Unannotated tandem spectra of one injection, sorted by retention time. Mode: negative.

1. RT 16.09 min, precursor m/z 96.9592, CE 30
Strong (>50%): 96.959 | Weak (<10%): 78.958 / 79.956

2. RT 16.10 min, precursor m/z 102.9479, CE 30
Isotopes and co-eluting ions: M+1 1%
Strong (>50%): 87.925 | Medium (10-50%): 50.910 / 85.929

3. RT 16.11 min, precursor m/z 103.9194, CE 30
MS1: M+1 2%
Strong (>50%): 103.919 | Weak (<10%): 72.062 / 87.924 / 95.030

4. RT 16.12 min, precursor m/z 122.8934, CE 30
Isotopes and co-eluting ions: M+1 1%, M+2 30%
Strong (>50%): 78.997 / 122.893 | Medium (10-50%): 87.924 / 94.992 | Weak (<10%): 95.013 / 105.935 / 118.955

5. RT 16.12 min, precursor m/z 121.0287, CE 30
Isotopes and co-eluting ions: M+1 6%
Strong (>50%): 121.029 | Medium (10-50%): 93.034 | Weak (<10%): 50.928 / 86.085

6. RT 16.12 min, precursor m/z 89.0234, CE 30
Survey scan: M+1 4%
Strong (>50%): 89.023 | Weak (<10%): 53.166 / 60.356 / 64.393 / 75.707

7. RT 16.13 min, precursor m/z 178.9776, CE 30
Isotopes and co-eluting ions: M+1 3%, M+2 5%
Strong (>50%): 90.997 / 134.987 | Medium (10-50%): 178.978 | Weak (<10%): 104.927

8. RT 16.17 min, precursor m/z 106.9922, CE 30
Strong (>50%): 63.002 / 94.992 | Weak (<10%): 73.875 / 76.981 / 103.919

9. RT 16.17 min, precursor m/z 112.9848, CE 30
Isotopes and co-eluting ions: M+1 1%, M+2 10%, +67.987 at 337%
Strong (>50%): 68.995 | Weak (<10%): 69.033 / 109.900

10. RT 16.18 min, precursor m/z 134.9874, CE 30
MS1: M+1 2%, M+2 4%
Strong (>50%): 90.997 | Medium (10-50%): 87.924 / 103.919 / 104.927 | Weak (<10%): 112.898 / 134.988

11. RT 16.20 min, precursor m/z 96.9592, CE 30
Strong (>50%): 96.959 | Weak (<10%): 78.958 / 79.956

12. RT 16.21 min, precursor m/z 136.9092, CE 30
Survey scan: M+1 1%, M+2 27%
Strong (>50%): 92.919 | Medium (10-50%): 93.034 | Weak (<10%): 53.967 / 71.105 / 87.924 / 108.021 / 124.025

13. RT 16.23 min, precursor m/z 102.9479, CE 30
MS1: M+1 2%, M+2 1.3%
Strong (>50%): 87.924 | Medium (10-50%): 59.013 / 69.012 / 86.090

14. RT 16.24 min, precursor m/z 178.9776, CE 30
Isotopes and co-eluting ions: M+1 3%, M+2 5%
Strong (>50%): 90.997 / 134.987 | Medium (10-50%): 178.978

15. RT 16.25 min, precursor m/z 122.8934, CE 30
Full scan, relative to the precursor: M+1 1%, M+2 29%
Strong (>50%): 78.997 / 122.893 | Medium (10-50%): 87.924 / 94.992 | Weak (<10%): 95.013 / 105.935

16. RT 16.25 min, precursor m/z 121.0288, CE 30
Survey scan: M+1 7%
Strong (>50%): 121.029 | Weak (<10%): 56.897 / 74.002 / 79.904 / 93.033 / 111.092

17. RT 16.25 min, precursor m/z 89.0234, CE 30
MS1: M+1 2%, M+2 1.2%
Strong (>50%): 89.023 | Weak (<10%): 51.350 / 54.261 / 59.012 / 60.553 / 62.613 / 69.975 / 72.441

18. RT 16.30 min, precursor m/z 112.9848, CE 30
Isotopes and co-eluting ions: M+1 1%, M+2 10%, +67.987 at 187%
Strong (>50%): 68.995 | Weak (<10%): 69.033

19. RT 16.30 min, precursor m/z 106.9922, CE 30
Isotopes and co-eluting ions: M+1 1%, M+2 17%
Strong (>50%): 63.002 / 94.992 | Weak (<10%): 63.089 / 103.919

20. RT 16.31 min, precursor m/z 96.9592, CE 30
Strong (>50%): 96.959 | Weak (<10%): 78.958 / 79.956

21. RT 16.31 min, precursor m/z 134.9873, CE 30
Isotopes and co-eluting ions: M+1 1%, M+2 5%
Strong (>50%): 90.997 | Medium (10-50%): 103.919 / 104.927 | Weak (<10%): 80.044 / 87.924 / 119.001

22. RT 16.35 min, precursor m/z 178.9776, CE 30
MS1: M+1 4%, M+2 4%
Strong (>50%): 90.997 / 134.987 | Medium (10-50%): 178.977 | Weak (<10%): 104.927

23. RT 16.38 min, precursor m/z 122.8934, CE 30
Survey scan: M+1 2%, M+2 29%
Strong (>50%): 78.997 / 122.893 | Medium (10-50%): 87.924 / 94.992 / 95.013 | Weak (<10%): 79.033 / 113.076

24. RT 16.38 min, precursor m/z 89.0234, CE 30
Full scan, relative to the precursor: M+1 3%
Strong (>50%): 89.023 | Weak (<10%): 53.174 / 54.174 / 87.008

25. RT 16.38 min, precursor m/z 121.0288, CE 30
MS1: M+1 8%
Strong (>50%): 121.029 | Weak (<10%): 54.484 / 73.918 / 81.708 / 88.750 / 92.554 / 93.034 / 94.598 / 117.785

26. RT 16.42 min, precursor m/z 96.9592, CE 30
Strong (>50%): 96.959 | Weak (<10%): 78.958 / 79.956

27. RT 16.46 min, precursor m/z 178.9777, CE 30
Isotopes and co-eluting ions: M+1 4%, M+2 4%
Strong (>50%): 90.997 / 134.987 | Medium (10-50%): 178.978 | Weak (<10%): 104.927

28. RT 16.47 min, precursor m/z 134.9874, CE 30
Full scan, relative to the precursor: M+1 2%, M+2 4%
Strong (>50%): 90.997 | Medium (10-50%): 87.924 / 103.919 / 104.927

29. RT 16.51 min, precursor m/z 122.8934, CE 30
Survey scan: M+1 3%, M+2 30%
Strong (>50%): 78.997 / 87.924 / 122.894 | Medium (10-50%): 94.992 / 95.013 / 105.935 | Weak (<10%): 55.929 / 99.063 / 109.072

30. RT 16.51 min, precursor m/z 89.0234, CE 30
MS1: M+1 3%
Strong (>50%): 89.023 | Weak (<10%): 56.058 / 71.012 / 74.060 / 76.022

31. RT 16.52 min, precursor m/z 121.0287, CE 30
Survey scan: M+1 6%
Strong (>50%): 121.029 | Weak (<10%): 55.032 / 62.935 / 93.034

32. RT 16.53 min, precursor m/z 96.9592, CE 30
Strong (>50%): 96.959 | Weak (<10%): 78.958 / 79.956

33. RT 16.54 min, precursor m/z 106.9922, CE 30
Strong (>50%): 63.002 | Medium (10-50%): 94.992 / 103.919 | Weak (<10%): 76.981

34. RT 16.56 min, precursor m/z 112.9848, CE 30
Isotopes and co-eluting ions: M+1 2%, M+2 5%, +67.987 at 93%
Strong (>50%): 68.995

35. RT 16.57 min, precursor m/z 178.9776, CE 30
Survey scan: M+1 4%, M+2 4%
Strong (>50%): 90.997 / 134.987 | Medium (10-50%): 178.977 | Weak (<10%): 104.927

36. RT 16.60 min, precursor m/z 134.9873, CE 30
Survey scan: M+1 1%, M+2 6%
Strong (>50%): 90.997 | Medium (10-50%): 87.925 / 103.919 / 104.927 | Weak (<10%): 50.053 / 67.980 / 73.885 / 90.924 / 106.004

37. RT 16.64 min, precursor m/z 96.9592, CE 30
Strong (>50%): 96.959 | Weak (<10%): 78.958 / 79.956

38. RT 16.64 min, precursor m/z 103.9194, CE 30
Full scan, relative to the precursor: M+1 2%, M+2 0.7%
Strong (>50%): 103.919 | Weak (<10%): 59.496 / 67.226 / 70.090 / 87.924 / 95.617 / 99.156 / 101.740

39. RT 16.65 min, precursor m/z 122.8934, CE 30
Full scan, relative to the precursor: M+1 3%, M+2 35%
Strong (>50%): 78.997 / 122.894 | Medium (10-50%): 87.924 / 94.992 / 95.013 / 105.935

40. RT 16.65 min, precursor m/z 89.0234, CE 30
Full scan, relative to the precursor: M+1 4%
Strong (>50%): 89.023 | Weak (<10%): 52.137 / 62.474 / 66.748 / 86.464 / 87.150

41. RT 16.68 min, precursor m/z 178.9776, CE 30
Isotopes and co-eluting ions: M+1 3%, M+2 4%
Strong (>50%): 90.997 / 134.987 | Weak (<10%): 104.927 / 178.977

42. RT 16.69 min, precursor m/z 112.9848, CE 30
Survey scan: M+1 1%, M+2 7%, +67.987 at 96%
Strong (>50%): 68.995

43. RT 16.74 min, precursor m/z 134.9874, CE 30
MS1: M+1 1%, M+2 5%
Strong (>50%): 90.997 | Medium (10-50%): 87.924 / 103.920 / 104.927 | Weak (<10%): 73.945 / 91.922

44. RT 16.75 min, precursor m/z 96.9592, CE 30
Strong (>50%): 96.959 | Weak (<10%): 78.958 / 79.956

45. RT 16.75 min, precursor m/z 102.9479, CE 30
Strong (>50%): 87.924 | Medium (10-50%): 57.033 / 59.013 / 81.034

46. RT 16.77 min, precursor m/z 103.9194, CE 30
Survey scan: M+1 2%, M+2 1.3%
Strong (>50%): 103.919 | Weak (<10%): 55.904 / 73.972 / 87.924

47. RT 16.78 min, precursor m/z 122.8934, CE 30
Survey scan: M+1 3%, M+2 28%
Strong (>50%): 78.997 / 122.893 | Medium (10-50%): 87.924 / 94.992 / 95.013 | Weak (<10%): 105.935

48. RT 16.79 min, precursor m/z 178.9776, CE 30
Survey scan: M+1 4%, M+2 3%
Strong (>50%): 90.997 / 134.987 | Weak (<10%): 104.927 / 178.978

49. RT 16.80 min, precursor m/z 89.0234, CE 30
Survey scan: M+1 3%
Strong (>50%): 89.023 | Weak (<10%): 51.049 / 53.289 / 57.069 / 57.132 / 57.194

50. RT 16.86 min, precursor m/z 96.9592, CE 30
Strong (>50%): 96.959 | Weak (<10%): 78.958 / 79.956

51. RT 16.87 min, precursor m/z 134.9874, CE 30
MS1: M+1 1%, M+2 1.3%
Strong (>50%): 90.997 | Medium (10-50%): 87.924 / 103.920 / 104.927 | Weak (<10%): 90.923 / 91.922

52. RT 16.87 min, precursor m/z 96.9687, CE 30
Strong (>50%): 78.958 / 79.956

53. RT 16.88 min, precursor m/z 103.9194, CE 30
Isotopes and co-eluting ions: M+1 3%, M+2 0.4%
Strong (>50%): 103.919 | Weak (<10%): 51.020 / 53.133 / 64.743 / 75.158 / 76.561 / 77.660 / 87.924

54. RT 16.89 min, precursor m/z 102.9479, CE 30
Strong (>50%): 87.924 | Medium (10-50%): 60.362 / 71.020 / 71.420 / 73.664 / 92.630 / 97.765

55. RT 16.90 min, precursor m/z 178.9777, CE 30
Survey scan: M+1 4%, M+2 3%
Strong (>50%): 90.997 / 134.987 | Medium (10-50%): 178.977 | Weak (<10%): 104.927

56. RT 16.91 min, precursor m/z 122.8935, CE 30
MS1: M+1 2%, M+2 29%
Strong (>50%): 78.997 / 122.893 | Medium (10-50%): 87.924 / 94.992 / 105.935 | Weak (<10%): 67.914

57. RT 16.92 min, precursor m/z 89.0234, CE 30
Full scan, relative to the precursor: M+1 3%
Strong (>50%): 89.023 | Weak (<10%): 51.507 / 52.497 / 52.949 / 67.244 / 68.844 / 70.762

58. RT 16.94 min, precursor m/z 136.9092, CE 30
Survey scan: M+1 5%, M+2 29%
Strong (>50%): 92.919 | Medium (10-50%): 93.034 | Weak (<10%): 63.054 / 82.869 / 87.924 / 101.912 / 108.021

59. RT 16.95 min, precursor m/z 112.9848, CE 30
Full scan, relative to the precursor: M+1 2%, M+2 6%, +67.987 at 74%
Strong (>50%): 68.995

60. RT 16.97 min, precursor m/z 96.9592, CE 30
Strong (>50%): 96.959 | Medium (10-50%): 78.958 | Weak (<10%): 79.956

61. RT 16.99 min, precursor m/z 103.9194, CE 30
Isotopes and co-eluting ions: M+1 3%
Strong (>50%): 103.919 | Weak (<10%): 67.578 / 74.583 / 87.924 / 92.626

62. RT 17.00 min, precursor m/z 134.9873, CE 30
Strong (>50%): 90.997 | Medium (10-50%): 87.924 / 103.919 | Weak (<10%): 57.999 / 65.926 / 94.974 / 104.927

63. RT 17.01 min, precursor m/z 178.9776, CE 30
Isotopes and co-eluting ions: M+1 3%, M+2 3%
Strong (>50%): 90.997 / 134.987 | Medium (10-50%): 178.978 | Weak (<10%): 103.919 / 104.927

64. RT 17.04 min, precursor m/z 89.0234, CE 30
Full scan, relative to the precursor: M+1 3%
Strong (>50%): 89.023 | Weak (<10%): 57.069 / 59.012 / 61.935 / 79.996

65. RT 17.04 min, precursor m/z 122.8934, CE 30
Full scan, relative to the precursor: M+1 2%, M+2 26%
Strong (>50%): 78.997 / 122.893 | Medium (10-50%): 87.924 / 94.992 | Weak (<10%): 50.983

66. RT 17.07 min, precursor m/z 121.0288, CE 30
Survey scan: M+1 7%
Strong (>50%): 121.029 | Weak (<10%): 52.058 / 70.020 / 83.993 / 93.033 / 98.889

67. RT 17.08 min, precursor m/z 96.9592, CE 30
Strong (>50%): 96.959 | Weak (<10%): 78.958 / 79.956

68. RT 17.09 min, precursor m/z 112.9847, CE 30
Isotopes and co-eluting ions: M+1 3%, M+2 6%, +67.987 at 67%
Strong (>50%): 68.995

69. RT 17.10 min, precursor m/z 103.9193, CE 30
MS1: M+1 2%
Strong (>50%): 103.919 | Weak (<10%): 57.033 / 77.900 / 87.924

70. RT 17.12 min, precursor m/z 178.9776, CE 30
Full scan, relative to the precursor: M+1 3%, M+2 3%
Strong (>50%): 90.997 / 134.987 | Medium (10-50%): 178.978 | Weak (<10%): 104.927

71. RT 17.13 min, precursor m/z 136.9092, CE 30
Strong (>50%): 92.919 | Weak (<10%): 87.924 / 93.034 / 121.158 / 135.157

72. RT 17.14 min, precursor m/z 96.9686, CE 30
Strong (>50%): 78.958 / 79.956

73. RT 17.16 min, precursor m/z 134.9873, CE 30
Strong (>50%): 90.997 | Medium (10-50%): 103.919 / 104.927 | Weak (<10%): 51.030 / 87.924 / 90.923

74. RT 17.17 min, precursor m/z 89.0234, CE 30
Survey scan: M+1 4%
Strong (>50%): 89.023 | Weak (<10%): 66.922 / 71.013 / 87.008

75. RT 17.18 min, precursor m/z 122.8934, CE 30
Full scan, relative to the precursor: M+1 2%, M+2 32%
Strong (>50%): 78.997 / 122.894 | Medium (10-50%): 87.924 / 94.992 / 95.013 | Weak (<10%): 66.977

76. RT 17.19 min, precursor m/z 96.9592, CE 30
Strong (>50%): 96.959 | Medium (10-50%): 78.958 | Weak (<10%): 79.956

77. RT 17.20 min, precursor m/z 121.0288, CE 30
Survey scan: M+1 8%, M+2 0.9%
Strong (>50%): 121.029 | Weak (<10%): 54.036 / 56.750 / 60.370 / 62.561 / 71.196 / 77.521 / 118.538

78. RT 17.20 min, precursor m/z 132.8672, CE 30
Strong (>50%): 132.867 | Weak (<10%): 52.911 / 87.923 / 103.920

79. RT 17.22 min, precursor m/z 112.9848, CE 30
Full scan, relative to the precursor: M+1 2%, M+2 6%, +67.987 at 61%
Strong (>50%): 68.995

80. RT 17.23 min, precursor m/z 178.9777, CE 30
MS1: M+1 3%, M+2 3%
Strong (>50%): 90.997 / 134.987 | Medium (10-50%): 178.978 | Weak (<10%): 104.927

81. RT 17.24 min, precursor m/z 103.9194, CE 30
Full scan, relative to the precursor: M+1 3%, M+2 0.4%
Strong (>50%): 103.919 | Weak (<10%): 52.236 / 53.454 / 55.309 / 70.596 / 87.924

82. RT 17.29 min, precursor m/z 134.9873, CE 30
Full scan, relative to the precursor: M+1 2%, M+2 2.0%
Strong (>50%): 90.997 | Medium (10-50%): 87.924 / 90.924 / 103.919 / 104.927 | Weak (<10%): 130.096

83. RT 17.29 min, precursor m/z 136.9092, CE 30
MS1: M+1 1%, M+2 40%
Strong (>50%): 92.919 | Medium (10-50%): 93.033 | Weak (<10%): 87.924

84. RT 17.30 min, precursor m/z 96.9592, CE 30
Strong (>50%): 96.959 | Medium (10-50%): 78.958 | Weak (<10%): 79.956

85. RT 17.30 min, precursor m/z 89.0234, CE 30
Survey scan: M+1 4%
Strong (>50%): 89.023 | Weak (<10%): 54.898 / 70.095 / 70.965

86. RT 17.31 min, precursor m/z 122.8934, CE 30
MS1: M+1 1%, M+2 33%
Strong (>50%): 78.997 / 122.893 | Medium (10-50%): 87.924 / 94.992 / 95.013 / 105.935 | Weak (<10%): 56.009 / 118.022

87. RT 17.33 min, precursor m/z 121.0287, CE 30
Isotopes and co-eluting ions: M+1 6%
Strong (>50%): 121.029 | Weak (<10%): 62.075 / 63.924 / 70.070 / 93.033 / 105.069

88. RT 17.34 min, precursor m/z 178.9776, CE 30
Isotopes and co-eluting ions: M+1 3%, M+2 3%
Strong (>50%): 90.997 / 134.987 | Medium (10-50%): 178.977 | Weak (<10%): 104.927

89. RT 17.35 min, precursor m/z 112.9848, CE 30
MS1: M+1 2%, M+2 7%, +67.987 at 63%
Strong (>50%): 68.995

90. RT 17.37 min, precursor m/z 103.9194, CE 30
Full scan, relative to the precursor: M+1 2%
Strong (>50%): 103.919 | Weak (<10%): 58.953 / 87.924 / 94.034

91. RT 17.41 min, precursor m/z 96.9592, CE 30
Strong (>50%): 96.959 | Medium (10-50%): 78.958 | Weak (<10%): 79.956

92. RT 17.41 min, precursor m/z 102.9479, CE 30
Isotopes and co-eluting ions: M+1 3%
Strong (>50%): 87.924 | Medium (10-50%): 53.817 / 59.012 / 61.480 / 82.448 / 96.495

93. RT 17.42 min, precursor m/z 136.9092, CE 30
Strong (>50%): 92.919 | Medium (10-50%): 93.034 | Weak (<10%): 108.021

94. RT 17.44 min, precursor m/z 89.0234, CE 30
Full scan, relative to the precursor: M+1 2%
Strong (>50%): 89.023 | Weak (<10%): 59.013 / 67.473 / 71.664 / 80.286

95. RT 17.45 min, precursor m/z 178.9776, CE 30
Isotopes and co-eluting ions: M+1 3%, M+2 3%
Strong (>50%): 90.997 / 134.987 | Medium (10-50%): 178.978 | Weak (<10%): 104.927

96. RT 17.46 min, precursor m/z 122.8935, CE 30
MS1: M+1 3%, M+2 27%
Strong (>50%): 78.997 / 122.894 | Medium (10-50%): 87.924 / 94.992 / 95.013 | Weak (<10%): 83.983 / 86.897

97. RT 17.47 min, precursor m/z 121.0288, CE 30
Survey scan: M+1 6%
Strong (>50%): 121.029 | Weak (<10%): 83.116 / 89.981 / 110.070

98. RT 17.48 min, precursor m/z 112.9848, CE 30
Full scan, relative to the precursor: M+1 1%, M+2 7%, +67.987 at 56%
Strong (>50%): 68.995

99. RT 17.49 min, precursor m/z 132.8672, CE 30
Strong (>50%): 132.867 | Medium (10-50%): 103.919 | Weak (<10%): 59.027 / 96.969 / 124.851

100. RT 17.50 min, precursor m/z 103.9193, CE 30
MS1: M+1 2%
Strong (>50%): 103.919 | Weak (<10%): 50.955 / 70.059 / 87.924

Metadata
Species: Homo sapiens
Instrument: Thermo Q Exactive Orbitrap
Preparation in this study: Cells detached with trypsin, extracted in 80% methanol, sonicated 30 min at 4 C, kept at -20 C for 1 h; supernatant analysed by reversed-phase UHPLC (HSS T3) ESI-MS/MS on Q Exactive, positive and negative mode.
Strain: T24 bladder cancer cell line
Material: cultured cells
Method: negative mode, reversed phase
Treatment: normoxia (control)
Time: 24 h
Project: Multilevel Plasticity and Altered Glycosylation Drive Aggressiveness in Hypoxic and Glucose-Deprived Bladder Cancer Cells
